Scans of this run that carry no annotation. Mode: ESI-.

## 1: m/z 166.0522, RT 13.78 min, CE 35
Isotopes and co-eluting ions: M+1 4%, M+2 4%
166.052 1.00 / 140.975 0.02 / 122.965 0.04 / 122.031 0.01 / 80.963 0.03 / 79.976 0.01 / 79.955 0.35 / 68.994 0.09 / 60.991 0.01

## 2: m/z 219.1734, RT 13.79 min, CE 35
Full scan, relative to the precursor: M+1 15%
219.271 0.01 / 219.250 0.01 / 219.173 1.00 / 219.130 0.01 / 219.089 0.01

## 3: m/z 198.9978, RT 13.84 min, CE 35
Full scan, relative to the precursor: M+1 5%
180.942 0.03 / 176.940 0.04 / 172.975 0.02 / 154.959 0.06 / 146.986 0.16 / 132.982 0.02 / 130.991 0.02 / 129.034 0.02 / 128.995 1.00 / 99.043 0.01 / 78.957 0.03 / 74.992 0.02 / 68.994 0.24 / 58.992 0.20

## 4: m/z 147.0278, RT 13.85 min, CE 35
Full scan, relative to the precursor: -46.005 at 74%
147.028 1.00 / 129.017 0.46 / 127.066 0.36 / 87.007 0.69 / 85.028 0.71 / 78.957 0.44

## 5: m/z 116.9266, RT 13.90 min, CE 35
116.926 1.00 / 100.924 0.01 / 99.924 0.18 / 99.007 0.01 / 74.992 0.01 / 73.028 0.05 / 72.968 0.03 / 60.991 0.08 / 59.012 0.01

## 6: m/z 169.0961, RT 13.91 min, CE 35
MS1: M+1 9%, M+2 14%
169.096 1.00 / 152.106 0.07 / 125.095 0.19 / 78.957 0.12 / 55.004 0.07

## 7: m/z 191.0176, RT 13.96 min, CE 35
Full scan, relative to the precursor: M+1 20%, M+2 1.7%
191.019 0.06 / 164.938 0.06 / 129.017 0.06 / 112.010 0.08 / 111.007 1.00 / 101.022 0.03 / 96.975 0.02 / 89.926 0.02 / 88.010 0.04 / 87.007 0.66 / 85.028 0.29 / 71.012 0.03 / 57.033 0.07

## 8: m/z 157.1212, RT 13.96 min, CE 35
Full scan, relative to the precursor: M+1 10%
157.121 0.96 / 134.971 0.02 / 133.016 0.03 / 113.059 0.07 / 90.969 1.00 / 89.053 0.02 / 86.878 0.02 / 78.957 0.03 / 75.998 0.02 / 75.993 0.03 / 74.992 0.14 / 55.015 0.02

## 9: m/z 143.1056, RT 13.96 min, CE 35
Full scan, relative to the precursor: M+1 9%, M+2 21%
143.105 1.00 / 99.924 0.79 / 99.043 0.05 / 78.998 0.10 / 76.989 0.31 / 72.876 0.04

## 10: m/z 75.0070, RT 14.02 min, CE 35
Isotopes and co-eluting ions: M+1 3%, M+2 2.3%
75.007 1.00 / 72.992 0.03 / 67.158 0.02 / 57.229 0.02 / 55.274 0.02

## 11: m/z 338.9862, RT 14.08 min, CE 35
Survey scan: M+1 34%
241.011 0.27 / 215.156 0.21 / 179.857 0.24 / 96.967 0.83 / 82.966 0.19 / 78.957 1.00

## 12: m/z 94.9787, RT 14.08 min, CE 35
94.979 0.82 / 76.968 1.00

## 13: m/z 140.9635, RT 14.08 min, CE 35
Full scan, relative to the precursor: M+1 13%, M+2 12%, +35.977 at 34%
122.966 0.02 / 75.993 0.05 / 74.992 1.00 / 56.994 0.02

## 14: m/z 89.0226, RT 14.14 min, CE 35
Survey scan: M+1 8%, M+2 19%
89.023 1.00 / 81.800 0.02 / 73.010 0.03 / 58.308 0.02 / 57.552 0.02 / 52.600 0.02 / 52.176 0.02

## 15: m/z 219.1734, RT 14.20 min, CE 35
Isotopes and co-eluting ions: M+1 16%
219.173 1.00 / 78.957 0.01

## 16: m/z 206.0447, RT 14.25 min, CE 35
188.937 0.04 / 176.854 0.02 / 166.800 0.02 / 166.052 1.00 / 140.964 0.04 / 79.956 0.06 / 74.992 0.11 / 74.988 0.02 / 58.927 0.01 / 56.994 0.05

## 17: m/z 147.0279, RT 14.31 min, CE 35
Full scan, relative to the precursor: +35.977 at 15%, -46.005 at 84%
147.027 1.00 / 85.027 0.61 / 59.012 0.45

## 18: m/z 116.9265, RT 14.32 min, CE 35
116.926 1.00 / 100.924 0.01 / 99.924 0.19 / 99.006 0.01 / 74.992 0.01 / 73.028 0.06 / 72.968 0.04 / 60.991 0.09 / 59.012 0.01

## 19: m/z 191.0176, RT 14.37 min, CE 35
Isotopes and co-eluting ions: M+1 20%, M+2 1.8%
191.018 0.05 / 164.937 0.09 / 129.017 0.06 / 126.081 0.03 / 112.010 0.07 / 111.007 1.00 / 94.091 0.03 / 87.007 0.67 / 85.028 0.26 / 77.958 0.03 / 57.033 0.07

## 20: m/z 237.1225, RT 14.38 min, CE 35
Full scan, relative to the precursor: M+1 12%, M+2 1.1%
237.122 1.00 / 218.908 0.02 / 193.132 0.14 / 166.052 0.19 / 123.152 0.02 / 78.957 0.06 / 74.911 0.02 / 61.987 0.05

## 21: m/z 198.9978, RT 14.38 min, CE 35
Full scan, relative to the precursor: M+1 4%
180.955 0.03 / 176.940 0.06 / 172.976 0.02 / 154.958 0.08 / 146.985 0.14 / 137.095 0.02 / 132.982 0.03 / 128.995 1.00 / 98.098 0.01 / 88.959 0.01 / 78.957 0.07 / 68.994 0.27 / 58.992 0.20

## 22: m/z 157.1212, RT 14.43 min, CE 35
157.121 0.74 / 134.971 0.03 / 133.016 0.02 / 113.059 0.04 / 107.988 0.01 / 91.912 0.02 / 90.969 1.00 / 90.945 0.02 / 79.107 0.02 / 78.957 0.03 / 74.992 0.12

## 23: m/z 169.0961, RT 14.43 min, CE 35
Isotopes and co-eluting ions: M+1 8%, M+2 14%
169.096 1.00 / 153.090 0.08 / 142.121 0.14 / 125.095 0.19 / 125.058 0.09 / 78.957 0.22

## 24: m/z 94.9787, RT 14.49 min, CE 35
94.979 0.83 / 76.988 0.01 / 76.968 1.00

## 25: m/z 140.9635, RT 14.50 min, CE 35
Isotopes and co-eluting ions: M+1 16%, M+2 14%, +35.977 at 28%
140.963 0.03 / 117.039 0.02 / 104.959 0.01 / 97.929 0.02 / 89.036 0.01 / 75.993 0.06 / 74.992 1.00 / 60.992 0.01 / 56.994 0.03

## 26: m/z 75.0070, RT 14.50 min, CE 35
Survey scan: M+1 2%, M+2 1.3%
75.007 1.00 / 72.991 0.03 / 66.254 0.02 / 63.783 0.02 / 55.895 0.02

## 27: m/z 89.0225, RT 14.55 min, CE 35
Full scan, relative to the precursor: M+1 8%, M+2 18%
89.023 1.00 / 73.010 0.03 / 71.012 0.03 / 59.012 0.02

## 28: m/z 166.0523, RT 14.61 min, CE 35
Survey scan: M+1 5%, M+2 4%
166.052 1.00 / 140.976 0.03 / 122.965 0.05 / 122.030 0.01 / 80.963 0.04 / 79.955 0.34 / 68.994 0.10 / 60.992 0.01

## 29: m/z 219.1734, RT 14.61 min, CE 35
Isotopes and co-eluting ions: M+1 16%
219.173 1.00 / 78.957 0.01

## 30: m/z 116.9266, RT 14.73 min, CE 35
116.926 1.00 / 99.924 0.19 / 93.082 0.01 / 78.881 0.01 / 74.992 0.02 / 73.028 0.08 / 72.968 0.04 / 60.991 0.11 / 59.012 0.01 / 53.057 0.01

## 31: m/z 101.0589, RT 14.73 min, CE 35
101.059 0.76 / 99.041 0.07 / 89.999 0.01 / 74.992 0.03 / 73.028 0.02 / 71.965 0.01 / 60.991 0.53 / 59.069 0.01 / 56.994 1.00

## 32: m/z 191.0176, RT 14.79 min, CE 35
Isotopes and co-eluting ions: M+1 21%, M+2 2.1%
191.018 0.06 / 168.960 0.04 / 164.938 0.14 / 129.017 0.07 / 112.010 0.10 / 111.007 1.00 / 87.007 0.86 / 85.028 0.33 / 84.074 0.05 / 78.957 0.06 / 57.033 0.10 / 55.002 0.04

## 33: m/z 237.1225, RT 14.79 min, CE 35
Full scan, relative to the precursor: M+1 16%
237.123 1.00 / 218.909 0.05 / 193.132 0.18 / 166.052 0.17 / 78.957 0.03 / 70.912 0.02 / 64.092 0.02 / 61.987 0.03

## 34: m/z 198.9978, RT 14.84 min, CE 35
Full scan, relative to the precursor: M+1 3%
176.940 0.05 / 172.974 0.04 / 158.985 0.01 / 154.958 0.09 / 146.985 0.14 / 139.084 0.01 / 132.983 0.02 / 128.995 1.00 / 128.975 0.02 / 128.955 0.02 / 92.921 0.01 / 78.957 0.07 / 74.992 0.02 / 68.994 0.24 / 58.992 0.23

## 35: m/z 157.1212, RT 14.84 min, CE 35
157.121 0.83 / 134.971 0.03 / 134.122 0.02 / 133.016 0.02 / 122.944 0.02 / 113.059 0.06 / 97.064 0.02 / 90.969 1.00 / 78.957 0.04 / 74.992 0.10 / 73.095 0.01 / 66.984 0.01 / 65.907 0.01 / 65.073 0.02

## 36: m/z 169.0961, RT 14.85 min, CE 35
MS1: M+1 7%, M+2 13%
169.096 1.00 / 125.096 0.22 / 109.019 0.07 / 82.029 0.09 / 79.910 0.06 / 71.012 0.07 / 61.977 0.06

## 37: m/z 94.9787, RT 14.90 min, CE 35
94.979 0.85 / 76.968 1.00

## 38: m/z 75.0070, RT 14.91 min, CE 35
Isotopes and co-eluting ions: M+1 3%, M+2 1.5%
75.007 1.00 / 72.991 0.04 / 68.366 0.02 / 56.405 0.02 / 55.529 0.02

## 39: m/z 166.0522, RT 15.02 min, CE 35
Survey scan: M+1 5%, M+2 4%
166.052 1.00 / 140.976 0.02 / 122.965 0.04 / 80.963 0.03 / 79.977 0.01 / 79.955 0.35 / 68.994 0.10 / 60.991 0.01

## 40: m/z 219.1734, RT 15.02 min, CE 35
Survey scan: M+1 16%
219.173 1.00 / 78.957 0.01

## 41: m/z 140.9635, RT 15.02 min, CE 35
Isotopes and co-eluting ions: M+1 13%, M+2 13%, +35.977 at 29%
140.964 0.02 / 117.039 0.02 / 96.958 0.02 / 78.957 0.01 / 75.993 0.06 / 74.992 1.00 / 61.898 0.01 / 56.994 0.04

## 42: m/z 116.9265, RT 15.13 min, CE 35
116.926 1.00 / 100.924 0.01 / 99.924 0.16 / 99.007 0.01 / 74.992 0.02 / 73.028 0.06 / 72.968 0.06 / 60.991 0.12 / 59.012 0.01 / 58.954 0.01 / 55.893 0.01

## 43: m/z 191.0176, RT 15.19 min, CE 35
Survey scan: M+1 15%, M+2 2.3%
164.938 0.11 / 158.964 0.06 / 155.091 0.05 / 134.878 0.07 / 129.018 0.10 / 112.010 0.09 / 111.007 1.00 / 87.007 0.76 / 85.027 0.29 / 73.028 0.07 / 66.077 0.05 / 57.033 0.06

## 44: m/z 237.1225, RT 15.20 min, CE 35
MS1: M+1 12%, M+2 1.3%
237.122 1.00 / 218.909 0.03 / 199.112 0.02 / 193.132 0.18 / 166.052 0.19 / 147.927 0.02 / 78.957 0.04 / 66.975 0.02 / 61.987 0.03

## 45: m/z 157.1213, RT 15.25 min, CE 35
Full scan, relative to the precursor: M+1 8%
157.121 0.71 / 151.000 0.02 / 134.971 0.04 / 113.095 0.02 / 113.059 0.05 / 90.969 1.00 / 78.957 0.03 / 74.992 0.11

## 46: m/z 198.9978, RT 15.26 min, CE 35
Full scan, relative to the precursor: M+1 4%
180.955 0.02 / 176.940 0.04 / 172.975 0.04 / 158.985 0.02 / 154.958 0.10 / 146.985 0.16 / 132.982 0.02 / 129.033 0.02 / 128.995 1.00 / 84.110 0.01 / 78.957 0.04 / 68.994 0.29 / 58.992 0.22

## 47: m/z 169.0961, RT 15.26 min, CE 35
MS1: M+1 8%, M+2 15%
169.096 1.00 / 142.121 0.15 / 125.095 0.26 / 107.972 0.06 / 78.957 0.07

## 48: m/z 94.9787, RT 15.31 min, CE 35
94.979 0.82 / 77.968 0.01 / 76.968 1.00 / 58.970 0.01

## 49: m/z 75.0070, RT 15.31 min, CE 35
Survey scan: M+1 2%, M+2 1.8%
75.007 1.00 / 72.991 0.04 / 67.892 0.02 / 57.259 0.02 / 53.538 0.02

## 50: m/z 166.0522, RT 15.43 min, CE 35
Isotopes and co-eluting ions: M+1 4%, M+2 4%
166.052 1.00 / 140.976 0.02 / 122.965 0.04 / 122.031 0.01 / 80.963 0.03 / 79.955 0.36 / 68.994 0.10 / 60.991 0.02

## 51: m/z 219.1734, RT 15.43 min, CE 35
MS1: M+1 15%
219.173 1.00 / 78.957 0.01

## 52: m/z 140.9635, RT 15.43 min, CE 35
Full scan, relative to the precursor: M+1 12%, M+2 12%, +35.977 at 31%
140.964 0.04 / 132.135 0.01 / 122.905 0.02 / 117.039 0.02 / 114.879 0.02 / 75.993 0.07 / 74.992 1.00 / 56.994 0.03

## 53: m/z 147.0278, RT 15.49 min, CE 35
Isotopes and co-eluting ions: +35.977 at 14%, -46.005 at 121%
147.027 1.00 / 85.028 0.94 / 84.106 0.40 / 68.994 0.38

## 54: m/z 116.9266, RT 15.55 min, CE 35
116.927 1.00 / 99.924 0.16 / 99.007 0.01 / 74.992 0.03 / 73.028 0.09 / 72.968 0.05 / 71.048 0.01 / 60.991 0.14 / 59.012 0.01 / 50.042 0.01

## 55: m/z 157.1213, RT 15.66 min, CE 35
157.121 0.79 / 142.037 0.02 / 134.971 0.02 / 133.016 0.02 / 113.059 0.03 / 90.969 1.00 / 78.957 0.04 / 75.993 0.03 / 74.992 0.08

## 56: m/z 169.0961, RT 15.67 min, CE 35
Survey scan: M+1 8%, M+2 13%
169.096 1.00 / 142.121 0.08 / 131.912 0.06 / 125.095 0.20 / 86.080 0.05 / 74.993 0.05 / 71.012 0.10

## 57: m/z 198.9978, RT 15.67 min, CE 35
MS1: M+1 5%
180.954 0.02 / 176.940 0.06 / 172.975 0.03 / 162.183 0.02 / 154.958 0.09 / 146.985 0.15 / 137.095 0.02 / 132.982 0.03 / 128.995 1.00 / 96.057 0.02 / 90.969 0.02 / 78.957 0.05 / 74.992 0.03 / 70.984 0.01 / 68.994 0.31 / 58.992 0.22

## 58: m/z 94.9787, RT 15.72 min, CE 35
94.979 0.83 / 76.968 1.00

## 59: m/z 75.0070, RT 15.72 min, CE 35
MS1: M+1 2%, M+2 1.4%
75.007 1.00 / 73.027 0.02 / 72.991 0.03 / 69.958 0.02 / 63.824 0.02

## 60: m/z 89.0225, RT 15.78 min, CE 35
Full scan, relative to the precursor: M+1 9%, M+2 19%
89.023 1.00 / 77.105 0.03 / 73.010 0.06 / 71.012 0.02 / 65.948 0.02 / 59.012 0.05 / 53.985 0.02

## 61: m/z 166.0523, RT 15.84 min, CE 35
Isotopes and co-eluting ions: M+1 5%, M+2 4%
166.052 1.00 / 140.976 0.03 / 122.965 0.04 / 80.963 0.03 / 79.955 0.34 / 68.994 0.09 / 60.991 0.01

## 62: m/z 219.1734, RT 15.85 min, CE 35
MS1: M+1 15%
219.258 0.01 / 219.173 1.00 / 219.138 0.01 / 219.129 0.01 / 219.101 0.01 / 219.078 0.01

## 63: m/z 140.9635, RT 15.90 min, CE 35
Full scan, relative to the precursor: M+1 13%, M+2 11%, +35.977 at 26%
140.963 0.03 / 117.038 0.02 / 75.993 0.08 / 75.878 0.01 / 74.992 1.00 / 60.991 0.01 / 56.994 0.02 / 52.912 0.01

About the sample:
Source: Mus musculus
Mass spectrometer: Thermo Q Exactive Orbitrap
Genotype: wild type dam
Treatment: 13C-glucose infusion of dam for 3 hours
Health: normal pregnancy (euglycemic)
Material: fetal brain
Time: embryonic day 12
Sample: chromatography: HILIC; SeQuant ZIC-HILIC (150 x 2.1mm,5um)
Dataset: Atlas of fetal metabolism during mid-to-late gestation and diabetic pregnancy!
